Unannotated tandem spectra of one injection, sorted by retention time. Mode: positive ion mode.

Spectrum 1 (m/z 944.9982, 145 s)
>10% at m/z 107.970 / 115.960 / 345.867 / 493.981 / 922.018 / 944.993.

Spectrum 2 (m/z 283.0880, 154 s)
>10% at m/z 104.914 / 109.100 / 120.039 / 136.061 / 137.063 / 137.971 / 138.067 / 160.989 / 162.911 / 163.112 / 165.006 / 171.980 / 177.163 / 184.901 / 197.939 / 226.905 / 227.955 / 228.945 / 229.162 / 230.003 / 235.917 / 244.927 / 254.852 / 262.918 / 272.875.
<10% at m/z 119.041 / 128.071 / 136.124 / 163.155 / 168.928 / 190.935 / 217.939 / 222.154 / 223.093 / 259.941 / 281.095.

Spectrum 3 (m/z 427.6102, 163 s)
>10% at m/z 95.022 / 112.051 / 113.056 / 127.087 / 135.090 / 136.060 / 137.063 / 138.063 / 160.021 / 161.062 / 173.044 / 183.152 / 187.064 / 192.077 / 216.087 / 217.108 / 228.129 / 251.114 / 268.872 / 269.075 / 273.158 / 281.065 / 290.163 / 296.910 / 330.931 / 332.068 / 341.239 / 345.249 / 357.184 / 378.921 / 385.234 / 388.362 / 395.251 / 403.036 / 405.722 / 412.112.

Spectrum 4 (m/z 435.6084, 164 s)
>10% at m/z 112.050 / 113.051 / 128.067 / 129.100 / 130.045 / 135.028 / 136.060 / 137.061 / 152.058 / 167.083 / 171.113 / 173.065 / 186.056 / 212.047 / 214.069 / 214.119 / 214.917 / 216.086 / 226.156 / 287.991 / 295.893 / 332.078 / 336.939 / 341.385 / 355.846 / 361.212 / 374.175 / 381.198 / 383.728 / 390.097 / 423.727.
<10% at m/z 134.033 / 153.067 / 193.086 / 255.119 / 410.998.

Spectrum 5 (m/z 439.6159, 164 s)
>10% at m/z 136.062 / 137.064 / 152.057 / 171.113 / 216.088.
<10% at m/z 112.052 / 129.048 / 137.082 / 155.078 / 174.014 / 175.121 / 184.077 / 197.098 / 199.111 / 200.115 / 202.065 / 214.058 / 217.087 / 234.099 / 239.116 / 256.159 / 281.022 / 314.070 / 317.991 / 330.041 / 332.077 / 332.704 / 333.076 / 343.090 / 344.876 / 354.867 / 361.992 / 382.131 / 383.190 / 417.271 / 419.967.

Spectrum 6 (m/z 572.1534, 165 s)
>10% at m/z 129.102 / 134.051 / 136.064 / 152.056 / 153.053 / 207.077 / 231.106 / 316.917 / 324.071 / 370.109 / 371.872 / 462.100 / 543.537.
<10% at m/z 107.968 / 112.050 / 135.024 / 197.024 / 225.044 / 228.108 / 262.976 / 263.069 / 301.223 / 323.068 / 324.888 / 327.199 / 340.246 / 376.179 / 392.065 / 414.840 / 488.507 / 505.946 / 525.191 / 567.211 / 570.248.

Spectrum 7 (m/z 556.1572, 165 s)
>10% at m/z 129.105 / 136.061 / 137.062.
<10% at m/z 127.051 / 134.031 / 135.985 / 151.074 / 155.079 / 161.058 / 179.006 / 207.074 / 219.004 / 225.122 / 250.017 / 263.095 / 272.021 / 305.045 / 323.061 / 328.096 / 330.331 / 332.062 / 364.035 / 381.140 / 384.981 / 411.236 / 412.108 / 425.084 / 425.220 / 434.773 / 454.983 / 461.159 / 470.717 / 472.234 / 487.997 / 491.812 / 519.946.

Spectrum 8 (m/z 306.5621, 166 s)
>10% at m/z 109.064 / 120.085 / 136.061 / 138.056 / 139.035 / 148.121 / 152.052 / 154.034 / 159.113 / 167.078 / 169.000 / 171.034 / 172.913 / 181.092 / 189.125 / 197.128 / 204.981 / 207.023 / 213.086 / 221.147 / 223.021 / 226.156 / 237.902 / 245.865 / 247.932 / 247.977 / 256.061 / 263.092 / 263.909 / 264.200 / 265.986 / 269.950 / 272.905 / 297.171 / 301.178 / 303.160.

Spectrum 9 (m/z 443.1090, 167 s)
>10% at m/z 110.027 / 112.051 / 115.083 / 129.101 / 136.062 / 141.077 / 152.056 / 153.052 / 161.093 / 200.989 / 217.079 / 225.092 / 251.133 / 266.990 / 270.153 / 271.037 / 281.910 / 288.024 / 295.133 / 308.010 / 324.142 / 327.998 / 344.000 / 345.046 / 346.137 / 350.081 / 372.233 / 376.851 / 382.209 / 410.131 / 411.216 / 412.177 / 420.240 / 421.281 / 432.713 / 441.300.

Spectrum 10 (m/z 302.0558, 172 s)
>10% at m/z 77.956 / 121.062 / 128.040 / 129.100 / 133.088 / 136.043 / 141.065 / 146.070 / 147.060 / 147.116 / 149.072 / 158.113 / 162.967 / 165.108 / 179.006 / 180.977 / 181.084 / 182.974 / 205.087 / 211.057 / 217.082 / 224.913 / 227.988 / 233.956 / 234.915 / 236.939 / 242.913 / 244.915 / 254.058 / 256.077 / 256.880 / 263.082 / 268.165 / 276.157 / 284.140 / 286.123.

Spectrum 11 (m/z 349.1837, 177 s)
>10% at m/z 110.071 / 110.912 / 111.117 / 127.031 / 129.109 / 136.075 / 141.105 / 166.934 / 173.123 / 184.074 / 195.105 / 199.933 / 212.111 / 215.116 / 227.121 / 228.013 / 232.066 / 238.876 / 264.065 / 278.048 / 287.917 / 300.126 / 309.195 / 313.152 / 339.161 / 349.184.
<10% at m/z 123.014 / 129.125 / 139.079 / 159.013 / 167.032 / 201.122 / 240.130 / 263.034 / 283.075 / 346.127.

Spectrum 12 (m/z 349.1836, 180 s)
>10% at m/z 129.102 / 206.100 / 241.955 / 349.182.
<10% at m/z 95.059 / 101.951 / 112.086 / 130.070 / 132.073 / 144.068 / 150.056 / 154.105 / 164.140 / 166.058 / 169.017 / 169.098 / 180.105 / 182.063 / 189.070 / 196.191 / 202.048 / 207.046 / 210.142 / 212.082 / 214.970 / 219.007 / 231.121 / 242.076 / 245.080 / 247.914 / 247.939 / 252.137 / 276.086 / 293.137 / 305.149 / 342.128.

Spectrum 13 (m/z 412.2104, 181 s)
>10% at m/z 104.109 / 107.089 / 125.000 / 126.003 / 159.078 / 163.028 / 184.074 / 185.072 / 207.106 / 223.914 / 277.093 / 345.179 / 347.178.
<10% at m/z 110.062 / 110.077 / 115.049 / 119.088 / 120.082 / 122.025 / 127.992 / 129.103 / 136.063 / 144.061 / 147.041 / 155.117 / 161.093 / 169.134 / 228.108 / 264.055 / 288.818 / 298.875 / 312.912 / 313.940 / 322.124 / 366.043 / 384.153.

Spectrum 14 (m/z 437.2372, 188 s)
>10% at m/z 129.098 / 437.235.
<10% at m/z 109.077 / 112.086 / 128.035 / 138.070 / 141.103 / 144.109 / 156.115 / 163.026 / 169.998 / 178.996 / 181.102 / 183.044 / 185.080 / 194.128 / 215.984 / 234.144 / 242.157 / 274.897 / 280.162 / 282.964 / 313.257 / 314.082 / 314.145 / 314.265 / 324.870 / 342.242 / 346.893 / 348.106 / 350.848 / 365.369 / 373.190 / 382.240 / 384.157 / 390.184.

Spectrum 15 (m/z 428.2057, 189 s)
>10% at m/z 124.114 / 125.004 / 127.123 / 129.103 / 136.059 / 142.088 / 147.118 / 150.048 / 154.066 / 157.049 / 166.061 / 169.078 / 170.091 / 184.074 / 185.074 / 200.034 / 206.137 / 207.066 / 252.080 / 279.996 / 294.109 / 297.099 / 305.128 / 306.830 / 306.865 / 312.173 / 313.317 / 316.156 / 317.973 / 325.660 / 334.121 / 342.147 / 355.193 / 383.144 / 389.901 / 426.218.

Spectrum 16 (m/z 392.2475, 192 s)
>10% at m/z 121.044 / 129.098 / 143.045 / 143.126 / 146.106 / 149.023 / 157.132 / 172.098 / 186.145 / 202.057 / 202.156 / 208.141 / 209.127 / 241.163 / 252.952 / 253.161 / 269.174 / 290.726 / 293.174 / 296.201 / 300.694 / 304.718 / 305.695 / 306.178 / 308.086 / 321.225 / 326.707 / 327.180 / 334.711 / 343.719 / 343.875 / 347.041 / 348.927 / 359.180 / 371.216 / 376.426.

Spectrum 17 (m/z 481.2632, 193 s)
>10% at m/z 109.050 / 110.068 / 139.093 / 141.103 / 158.093 / 169.127 / 223.146 / 226.117 / 231.106 / 256.267 / 257.199 / 264.074 / 268.155 / 279.117 / 289.106 / 296.149 / 304.954 / 309.135 / 309.170 / 314.141 / 315.893 / 324.995 / 333.855 / 338.010 / 353.193 / 362.173 / 363.348 / 380.196 / 398.244 / 427.850 / 436.056 / 442.705 / 446.242 / 453.167 / 479.304 / 481.259.

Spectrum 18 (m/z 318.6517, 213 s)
>10% at m/z 110.070 / 120.080 / 130.070 / 156.077 / 159.093 / 170.059 / 175.085 / 251.133 / 261.120 / 276.037.
<10% at m/z 97.988 / 101.946 / 103.052 / 118.917 / 119.088 / 127.031 / 134.972 / 147.116 / 157.087 / 158.083 / 160.984 / 174.977 / 192.946 / 196.093 / 197.070 / 211.087 / 217.152 / 229.928 / 240.114 / 246.915 / 248.961 / 252.940 / 261.159 / 278.911 / 280.116 / 306.172.

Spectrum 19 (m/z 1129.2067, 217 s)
>10% at m/z 118.085 / 207.095 / 260.086 / 279.121 / 453.160 / 590.282 / 949.885 / 992.760 / 997.726 / 1047.534 / 1048.346 / 1067.057 / 1096.921 / 1099.902 / 1100.324 / 1100.958 / 1104.957 / 1119.499 / 1120.538 / 1122.905 / 1124.158 / 1124.463 / 1124.612 / 1124.701 / 1124.938 / 1125.163 / 1125.187 / 1125.214 / 1125.437 / 1125.506 / 1125.657 / 1125.746 / 1126.218 / 1127.236 / 1129.190.

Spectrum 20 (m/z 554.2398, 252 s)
>10% at m/z 137.059 / 167.101 / 177.113 / 203.054 / 215.180 / 217.091 / 221.192 / 222.187 / 231.177 / 242.036 / 244.059 / 249.203 / 250.188 / 277.180 / 278.181 / 279.064 / 324.143 / 324.964 / 346.953 / 351.216 / 364.209 / 365.210 / 369.230 / 382.198 / 393.161 / 402.158 / 425.236 / 467.222 / 495.296 / 551.248.
<10% at m/z 133.083 / 137.136 / 147.125 / 179.105 / 251.127 / 288.910.

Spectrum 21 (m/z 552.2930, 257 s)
>10% at m/z 115.962 / 137.066 / 152.056 / 160.114 / 176.938 / 183.030 / 183.133 / 184.073 / 185.074 / 187.143 / 232.988 / 251.142 / 258.106 / 272.014 / 295.157 / 308.202 / 328.034 / 335.184 / 351.180 / 364.214 / 374.025 / 374.206 / 383.194 / 386.869 / 389.154 / 401.771 / 416.292 / 435.200 / 435.815 / 442.157 / 451.230 / 493.211.
<10% at m/z 187.018 / 273.072 / 329.857 / 398.240.

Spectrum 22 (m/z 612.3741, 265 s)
>10% at m/z 104.106 / 129.107 / 151.108 / 187.113 / 214.052 / 233.119 / 289.130 / 296.208 / 307.116 / 316.913 / 323.129 / 340.143 / 343.171 / 347.078 / 347.153 / 353.185 / 355.216 / 358.920 / 365.194 / 391.194 / 394.717 / 395.865 / 420.868 / 439.224 / 445.957 / 456.249 / 464.447 / 476.959 / 503.143 / 511.202 / 532.977 / 568.401 / 579.098 / 610.252 / 610.346 / 612.370.

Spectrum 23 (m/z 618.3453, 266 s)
>10% at m/z 104.105 / 124.997 / 166.066 / 175.113 / 184.074 / 193.122 / 203.059 / 221.159 / 238.058 / 239.088 / 241.142 / 244.090 / 253.089 / 298.198 / 325.211 / 343.038 / 346.897 / 349.854 / 353.204 / 396.332 / 401.168 / 405.229 / 423.195 / 433.326 / 446.823 / 448.166 / 448.870 / 459.370 / 464.237 / 571.261 / 582.313 / 583.315 / 584.336 / 601.195 / 616.403.
<10% at m/z 279.160.

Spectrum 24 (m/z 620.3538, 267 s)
>10% at m/z 104.105 / 105.108 / 110.064 / 120.076 / 123.045 / 184.072 / 221.132 / 231.209 / 253.050 / 258.915 / 260.044 / 278.067 / 295.075 / 342.014 / 343.170 / 356.657 / 397.200 / 402.265 / 408.315 / 413.410 / 418.259 / 422.188 / 427.887 / 445.994 / 463.007 / 471.326 / 472.895 / 484.446 / 491.339 / 504.984 / 521.198 / 560.316 / 575.019 / 582.325 / 602.342 / 604.459.

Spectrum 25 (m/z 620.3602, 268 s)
>10% at m/z 104.107 / 120.081 / 129.105 / 145.069 / 172.025 / 176.081 / 184.072 / 185.107 / 200.138 / 200.896 / 201.122 / 205.106 / 211.063 / 215.107 / 227.142 / 284.956 / 285.224 / 290.010 / 295.103 / 299.209 / 308.174 / 309.174 / 320.933 / 327.094 / 334.889 / 355.122 / 360.917 / 369.007 / 374.075 / 374.429 / 385.191 / 385.262 / 475.799 / 493.260 / 579.821 / 620.352.

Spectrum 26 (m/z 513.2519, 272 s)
>10% at m/z 120.080 / 121.082 / 142.062 / 145.102 / 159.090 / 160.074 / 160.096 / 202.087 / 203.087 / 205.081 / 219.111 / 222.128 / 227.072 / 267.154 / 298.944 / 311.063 / 323.182 / 327.901 / 335.414 / 367.209 / 428.842.
<10% at m/z 143.071 / 162.016 / 170.062 / 175.082 / 181.121 / 186.164 / 188.116 / 220.109 / 268.152 / 337.922 / 366.189 / 380.879 / 455.216 / 461.522 / 511.274.

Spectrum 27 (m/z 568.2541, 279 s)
>10% at m/z 277.180 / 279.178 / 351.213 / 383.248.
<10% at m/z 107.968 / 136.122 / 137.058 / 159.129 / 161.103 / 163.111 / 173.131 / 179.102 / 191.106 / 194.938 / 203.196 / 207.061 / 231.176 / 232.121 / 237.145 / 242.040 / 244.093 / 247.999 / 249.109 / 249.185 / 258.922 / 265.153 / 278.178 / 278.852 / 295.186 / 319.146 / 352.216 / 365.221 / 375.165 / 381.180 / 393.213 / 557.894.

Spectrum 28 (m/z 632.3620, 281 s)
>10% at m/z 104.109 / 107.084 / 184.074 / 189.130 / 231.097 / 259.204 / 279.121 / 306.137 / 327.235 / 351.218 / 375.173 / 379.708 / 401.305 / 412.278 / 424.214 / 429.482 / 441.233 / 467.244 / 468.001 / 481.115 / 487.378 / 488.323 / 504.752 / 511.270 / 513.225 / 515.753 / 543.305 / 544.280 / 568.288 / 577.242 / 584.345 / 588.687 / 589.209 / 613.280 / 616.221 / 630.411.

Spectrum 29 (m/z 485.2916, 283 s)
>10% at m/z 139.077 / 181.084 / 185.115 / 199.151 / 213.165 / 225.160 / 251.067 / 256.175 / 263.971 / 277.069 / 288.917 / 294.146 / 300.219 / 302.949 / 320.249 / 321.133 / 325.121 / 337.254 / 350.651 / 360.842 / 362.037 / 370.243 / 376.075 / 376.357 / 392.175 / 404.964 / 412.284 / 416.199 / 423.207 / 425.269 / 430.300 / 431.290 / 466.311 / 469.349 / 470.273 / 483.289.

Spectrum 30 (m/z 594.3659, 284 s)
>10% at m/z 104.106 / 132.100 / 160.987 / 178.113 / 306.152 / 450.385 / 478.268 / 480.297 / 558.335 / 559.347 / 576.350 / 577.350 / 594.363.
<10% at m/z 179.107 / 184.077 / 185.142 / 207.115 / 249.074 / 279.054 / 281.169 / 322.843 / 325.236 / 346.175 / 365.165 / 375.211 / 377.215 / 402.953 / 416.240 / 457.879 / 458.032 / 470.838 / 507.288 / 518.341 / 550.416 / 553.137 / 592.338.

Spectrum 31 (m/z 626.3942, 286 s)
>10% at m/z 104.105 / 109.062 / 121.066 / 124.080 / 137.122 / 153.094 / 157.014 / 169.116 / 185.093 / 197.114 / 231.055 / 253.108 / 257.978 / 281.182 / 283.121 / 299.891 / 316.998 / 323.101 / 364.183 / 371.010 / 423.219 / 430.972 / 433.865 / 441.266 / 450.136 / 454.300 / 459.025 / 460.121 / 486.087 / 512.783 / 540.331 / 580.296 / 603.213 / 607.899 / 623.031 / 626.389.

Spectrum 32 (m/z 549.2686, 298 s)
>10% at m/z 104.101 / 135.968 / 151.074 / 163.148 / 178.966 / 221.117 / 229.041 / 244.093 / 266.031 / 269.026 / 289.103 / 342.842 / 363.819 / 365.122 / 404.436 / 500.878 / 549.268.
<10% at m/z 123.080 / 129.053 / 187.119 / 249.109 / 259.082 / 285.204 / 291.116 / 309.864 / 358.123 / 359.120 / 371.159 / 385.078 / 388.334 / 404.896 / 407.415 / 447.319 / 458.833 / 546.338 / 547.341.

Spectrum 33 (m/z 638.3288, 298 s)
>10% at m/z 107.084 / 133.097 / 160.096 / 168.124 / 181.041 / 183.087 / 184.073 / 195.912 / 200.149 / 233.052 / 241.159 / 242.042 / 247.140 / 249.093 / 273.105 / 276.169 / 283.077 / 313.232 / 341.238 / 345.945 / 385.203 / 415.071 / 420.122 / 451.208 / 473.229 / 483.247 / 484.547 / 494.906 / 506.842 / 555.212 / 568.809 / 582.306 / 606.364 / 618.380 / 635.341 / 636.510.

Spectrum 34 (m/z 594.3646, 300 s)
>10% at m/z 104.105 / 132.101 / 377.234 / 594.362.
<10% at m/z 49.934 / 107.965 / 121.103 / 137.055 / 178.104 / 185.031 / 202.096 / 207.066 / 234.132 / 238.129 / 277.152 / 303.194 / 305.204 / 311.020 / 367.968 / 373.943 / 386.117 / 412.188 / 418.247 / 423.227 / 442.877 / 450.878 / 451.496 / 471.844 / 479.784 / 485.494 / 502.411 / 511.179 / 526.793 / 576.354 / 577.363 / 592.338.

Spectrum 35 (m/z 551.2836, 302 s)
>10% at m/z 358.125 / 439.132 / 549.268 / 551.281.
<10% at m/z 93.067 / 104.110 / 107.084 / 165.067 / 177.126 / 185.077 / 185.128 / 201.051 / 205.086 / 237.101 / 249.109 / 296.993 / 303.184 / 305.020 / 320.006 / 336.906 / 347.230 / 353.160 / 356.943 / 357.105 / 373.174 / 379.165 / 380.041 / 381.921 / 389.838 / 421.170 / 423.846 / 457.210 / 481.263 / 489.210 / 538.971 / 549.632.

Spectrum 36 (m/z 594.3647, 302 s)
>10% at m/z 104.107 / 107.963 / 132.106 / 133.106 / 163.122 / 171.146 / 212.070 / 287.123 / 412.205 / 416.491 / 576.354 / 591.311 / 592.346 / 594.363.
<10% at m/z 121.040 / 158.076 / 162.135 / 219.101 / 242.104 / 263.002 / 293.024 / 306.161 / 315.020 / 338.138 / 347.178 / 348.883 / 354.162 / 382.925 / 397.196 / 406.307 / 435.848 / 438.882 / 446.827 / 537.226 / 548.335 / 558.333.

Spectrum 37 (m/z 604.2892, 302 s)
>10% at m/z 97.062 / 104.107 / 133.099 / 141.136 / 155.107 / 157.098 / 184.072 / 185.044 / 185.131 / 199.145 / 201.051 / 211.147 / 216.185 / 217.155 / 228.135 / 254.065 / 255.173 / 280.905 / 293.043 / 322.067 / 327.231 / 376.894 / 379.921 / 383.038 / 402.269 / 408.794 / 421.297 / 426.057 / 433.181 / 477.290 / 478.094 / 494.158 / 520.835 / 541.173 / 551.238 / 602.333.

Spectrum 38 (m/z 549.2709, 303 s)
>10% at m/z 115.960 / 136.080 / 158.968 / 164.975 / 260.076 / 263.085 / 265.996 / 270.127 / 278.074 / 285.907 / 295.144 / 304.090 / 304.149 / 307.071 / 324.268 / 346.141 / 347.060 / 351.176 / 352.851 / 377.841 / 381.189 / 401.863 / 421.395 / 423.195 / 424.879 / 489.475 / 509.184 / 511.085 / 533.309 / 534.345 / 549.270.
<10% at m/z 331.134 / 337.243 / 358.132 / 473.290 / 547.250.

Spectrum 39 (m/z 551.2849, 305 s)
>10% at m/z 97.988 / 191.070 / 223.105 / 249.159 / 258.078 / 278.078 / 321.172 / 359.131 / 366.874 / 373.229 / 385.149 / 400.890 / 446.865 / 454.903 / 493.239 / 509.081 / 534.336 / 549.267 / 551.280.
<10% at m/z 95.013 / 160.989 / 184.082 / 213.127 / 251.193 / 262.934 / 309.122 / 309.164 / 317.123 / 327.123 / 346.953 / 363.087 / 388.088 / 394.904 / 398.912 / 465.186 / 549.497.

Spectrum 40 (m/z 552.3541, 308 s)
>10% at m/z 99.078 / 104.107 / 131.093 / 132.100 / 137.022 / 184.073 / 229.032 / 264.942 / 317.910 / 381.132 / 383.070 / 391.230 / 438.924 / 442.241 / 451.306 / 534.342 / 535.345 / 549.271 / 552.350.
<10% at m/z 146.080 / 161.093 / 169.101 / 182.127 / 197.058 / 234.132 / 277.955 / 295.086 / 367.182 / 369.038 / 386.212 / 400.866 / 441.166 / 443.252 / 533.276 / 550.268 / 550.355.

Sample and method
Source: Acropora yongei
Mass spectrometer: maXis
Preparation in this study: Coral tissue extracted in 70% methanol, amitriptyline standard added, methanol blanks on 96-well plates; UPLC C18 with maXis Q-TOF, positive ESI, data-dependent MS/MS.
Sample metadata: material: coral tissue extract; extract: 70% methanol; method: C18 UPLC, positive ESI, maXis Q-TOF
Title: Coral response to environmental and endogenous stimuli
